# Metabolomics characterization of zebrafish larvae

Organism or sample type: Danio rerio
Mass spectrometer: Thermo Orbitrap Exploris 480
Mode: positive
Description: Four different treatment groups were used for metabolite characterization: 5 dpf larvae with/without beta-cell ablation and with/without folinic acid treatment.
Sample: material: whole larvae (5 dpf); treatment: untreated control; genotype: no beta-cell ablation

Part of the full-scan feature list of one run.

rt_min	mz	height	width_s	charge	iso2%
2.69	347.316	6.1e5	10	1	-
2.69	230.102	5.9e5	7	-	-
2.69	82.053	5.0e5	48	-	-
2.69	198.185	4.5e5	4	-	-
2.69	327.098	4.4e5	4	-	-
2.69	391.342	3.7e5	11	1	-
2.69	862.560	2.7e5	7	1	-
2.69	575.717	2.6e5	7	3	-
2.69	240.144	2.3e5	4	-	-
2.69	180.175	2.3e5	3	-	-
2.69	308.295	2.2e5	4	-	-
2.69	561.041	2.1e5	7	3	-
2.69	614.643	2.1e5	9	-	-
2.69	852.560	2.0e5	9	1	-
2.69	279.170	1.9e5	8	-	-
2.69	805.690	1.8e5	18	-	-
2.69	223.118	1.5e5	5	-	-
2.69	320.316	1.4e5	9	-	-
2.69	266.173	1.4e5	3	-	-
2.69	331.179	1.3e5	9	-	-
2.69	663.454	1.2e5	36	-	-
2.69	222.052	1.2e5	5	-	-
2.69	191.081	1.2e5	10	-	-
2.69	227.164	1.2e5	15	-	-
2.69	245.175	1.1e5	4	-	-
2.69	400.291	1.0e5	5	-	-
2.69	415.232	9.9e4	3	-	-
2.70	284.170	2.0e5	5	-	-
2.70	386.117	1.8e5	5	-	-
2.70	210.185	1.5e5	7	-	-
2.70	435.368	1.5e5	8	-	-
2.70	526.244	1.5e5	5	-	-
2.70	372.223	1.5e5	5	-	-
2.70	832.545	1.1e5	4	2	-
2.70	540.199	1.0e5	5	-	-
2.70	173.132	8.4e4	7	-	-
2.70	538.244	8.4e4	6	-	-
2.72	590.392	4.4e5	5	3	-
2.72	319.140	2.6e5	5	-	-
2.72	328.197	2.3e5	5	-	-
